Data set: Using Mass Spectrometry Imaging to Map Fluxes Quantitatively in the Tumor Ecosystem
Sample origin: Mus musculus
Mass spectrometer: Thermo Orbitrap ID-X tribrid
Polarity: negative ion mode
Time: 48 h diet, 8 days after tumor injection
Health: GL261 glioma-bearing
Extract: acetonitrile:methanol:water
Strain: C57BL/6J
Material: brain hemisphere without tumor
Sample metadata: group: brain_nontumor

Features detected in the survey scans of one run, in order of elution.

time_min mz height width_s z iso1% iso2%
0.88 93.001 2.2e4 12 - - -
0.88 85.029 2.1e4 20 - - -
0.88 211.134 1.9e4 8 - - -
0.88 121.029 1.6e4 29 - - -
0.88 215.093 1.5e4 15 - - -
0.88 174.122 1.4e4 12 - - -
0.88 241.108 1.3e4 7 - - -
0.88 205.108 1.3e4 7 - - -
0.88 571.289 8.8e3 8 - - -
0.91 313.119 2.5e4 5 - - -
0.91 226.181 2.5e4 8 - - -
0.91 196.025 1.9e4 5 - - -
0.91 747.518 1.8e4 8 - - -
0.91 155.071 1.4e4 14 - - -
0.91 193.087 1.2e4 7 - - -
0.91 188.039 1.1e4 5 - - -
0.91 77.970 9.0e3 10 - - -
0.91 68.996 7.3e3 8 - - -
0.91 171.121 4.0e3 7 - - -
0.91 127.015 4.0e3 8 - - -
0.94 83.025 1.8e4 26 - - -
0.94 129.056 1.6e4 8 - - -
0.94 130.931 1.3e4 14 - - -
0.94 78.959 1.2e4 19 - - -
0.94 211.098 1.2e4 10 - - -
0.94 198.150 4.6e3 7 - - -
0.94 99.045 4.6e3 16 - - -
0.94 99.926 3.5e3 7 - - -
0.97 143.070 2.5e4 5 - - -
0.97 604.326 1.6e4 10 - - -
0.97 123.081 1.3e4 7 - - -
0.97 151.076 1.3e4 7 - - -
0.97 158.090 1.2e4 8 - - -
0.97 628.326 1.1e4 9 - - -
0.97 481.246 9.3e3 9 - - -
0.97 849.609 7.6e3 9 - - -
0.97 102.056 4.7e3 12 - - -
0.97 467.735 4.6e3 9 - - -
0.97 796.566 3.9e3 12 - - -
0.97 162.982 3.8e3 14 - - -
1.00 480.310 2.1e4 12 1 28 -
1.00 452.279 1.7e4 7 - - -
1.00 885.551 1.5e4 18 - - -
1.00 159.066 1.5e4 10 - - -
1.00 128.035 1.4e4 7 - - -
1.00 202.109 1.4e4 7 - - -
1.00 481.751 1.3e4 14 - - -
1.00 540.332 1.3e4 9 1 32 -
1.00 210.077 9.3e3 10 - - -
1.00 139.076 9.1e3 9 - - -
1.00 73.029 8.4e3 9 - - -
1.00 771.927 7.4e3 9 - - -
1.00 457.247 6.8e3 5 - - -
1.00 170.119 6.6e3 7 - - -
1.00 791.593 6.6e3 10 - - -
1.00 818.557 5.9e3 9 - - -
1.00 137.061 5.6e3 7 - - -
1.00 566.347 4.1e3 10 - - -
1.00 111.020 2.4e3 33 - - -
1.03 93.001 2.5e4 12 - - -
1.03 135.045 2.4e4 7 - - -
1.03 136.040 2.1e4 9 - - -
1.03 161.082 1.7e4 7 - - -
1.03 201.077 1.1e4 12 1 19 -
1.03 237.134 9.8e3 9 - - -
1.03 409.236 9.2e3 9 - - -
1.03 183.066 8.6e3 12 - - -
1.03 114.936 8.1e3 14 - - -
1.03 138.020 6.8e3 10 - - -
1.03 219.124 6.6e3 9 - - -
1.03 140.986 6.5e3 27 - - -
1.03 130.087 5.8e3 34 - - -
1.03 115.040 5.7e3 12 - - -
1.03 116.934 4.7e3 10 - - -
1.03 471.262 3.7e3 9 - - -
1.03 80.965 2.3e3 22 - - -
1.06 87.045 2.0e4 7 - - -
1.06 227.093 1.9e4 7 - - -
1.06 83.025 1.9e4 7 - - -
1.06 171.066 1.9e4 9 - - -
1.06 189.077 1.9e4 7 - - -
1.06 217.108 1.7e4 17 - - -
1.06 99.009 1.7e4 5 - - -
1.06 145.050 1.4e4 7 - - -
1.06 173.045 1.2e4 7 - - -
1.06 143.035 1.0e4 10 - - -
1.06 134.047 9.8e3 36 - - -
1.06 186.085 9.2e3 11 - - -
1.06 245.103 8.1e3 12 - - -
1.06 125.024 7.7e3 9 - - -
1.06 231.088 7.6e3 10 - - -
1.06 88.040 7.5e3 18 - - -
1.06 187.109 7.4e3 9 - - -
1.06 229.108 7.3e3 14 - - -
1.06 123.902 7.1e3 16 - - -
1.06 378.241 7.1e3 5 - - -
1.06 191.092 6.8e3 7 - - -
1.06 113.024 6.5e3 5 - - -
1.06 233.103 6.5e3 9 - - -
1.06 125.061 6.3e3 9 - - -
